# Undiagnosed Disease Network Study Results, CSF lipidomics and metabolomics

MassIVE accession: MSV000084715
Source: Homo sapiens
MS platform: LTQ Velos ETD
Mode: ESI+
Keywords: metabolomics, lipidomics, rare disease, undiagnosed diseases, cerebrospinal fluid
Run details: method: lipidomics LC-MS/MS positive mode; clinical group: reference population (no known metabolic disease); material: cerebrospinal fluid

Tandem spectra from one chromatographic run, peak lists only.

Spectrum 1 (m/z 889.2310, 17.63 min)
804.538|1.00
429.173|0.35
830.553|0.29
355.148|0.28
870.699|0.18
853.404|0.17
831.625|0.15
828.607|0.15
829.424|0.13
872.822|0.11

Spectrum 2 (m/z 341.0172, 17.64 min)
324.894|1.00
325.821|0.26
323.330|0.08
326.982|0.06
322.315|0.02
221.242|0.02
267.212|0.01
281.172|0.01
281.871|0.01
283.053|0.01

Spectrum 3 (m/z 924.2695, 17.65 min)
355.070|1.00
341.018|0.59
281.051|0.37
266.999|0.28
285.009|0.27
359.029|0.25
223.064|0.17
299.061|0.15
429.088|0.13
149.045|0.11

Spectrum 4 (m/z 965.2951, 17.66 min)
948.391|1.00
740.448|0.75
880.778|0.52
843.573|0.51
670.360|0.43
932.857|0.32
804.529|0.29
722.254|0.28
651.982|0.26
684.322|0.26

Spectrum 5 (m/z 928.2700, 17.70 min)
893.041|1.00
431.143|0.31
357.048|0.20
432.108|0.15
430.029|0.12
355.053|0.11
433.095|0.11
447.152|0.10
429.000|0.10
356.020|0.10

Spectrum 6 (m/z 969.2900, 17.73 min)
853.415|1.00
933.848|0.95
635.422|0.89
946.558|0.57
914.663|0.44
609.419|0.43
931.596|0.39
927.751|0.37
523.422|0.33
951.740|0.30

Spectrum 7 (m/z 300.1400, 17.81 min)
240.118|1.00
283.280|0.91
282.170|0.69
111.093|0.44
264.063|0.36
243.011|0.29
226.169|0.23
171.163|0.17
81.069|0.17
263.008|0.17

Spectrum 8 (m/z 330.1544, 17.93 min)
186.058|1.00
270.150|0.81
268.301|0.67
312.313|0.54
207.207|0.46
269.326|0.38
313.176|0.31
258.152|0.25
145.094|0.23
271.979|0.23

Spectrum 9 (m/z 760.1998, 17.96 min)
355.070|1.00
281.051|0.57
223.064|0.45
299.062|0.23
266.999|0.20
341.018|0.19
285.010|0.19
225.043|0.14
429.088|0.11
207.032|0.09

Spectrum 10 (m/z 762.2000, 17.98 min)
355.070|1.00
357.068|0.90
281.051|0.67
223.064|0.62
356.070|0.54
283.048|0.31
299.061|0.31
282.052|0.28
266.999|0.25
285.009|0.25

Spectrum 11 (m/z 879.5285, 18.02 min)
579.382|1.00
613.270|0.54
669.332|0.29
369.183|0.28
557.208|0.26
391.225|0.19
313.120|0.17
580.386|0.16
181.026|0.09
614.274|0.08

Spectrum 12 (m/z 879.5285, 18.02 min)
579.346|1.00
823.388|0.27
669.287|0.26
613.229|0.09
580.171|0.02
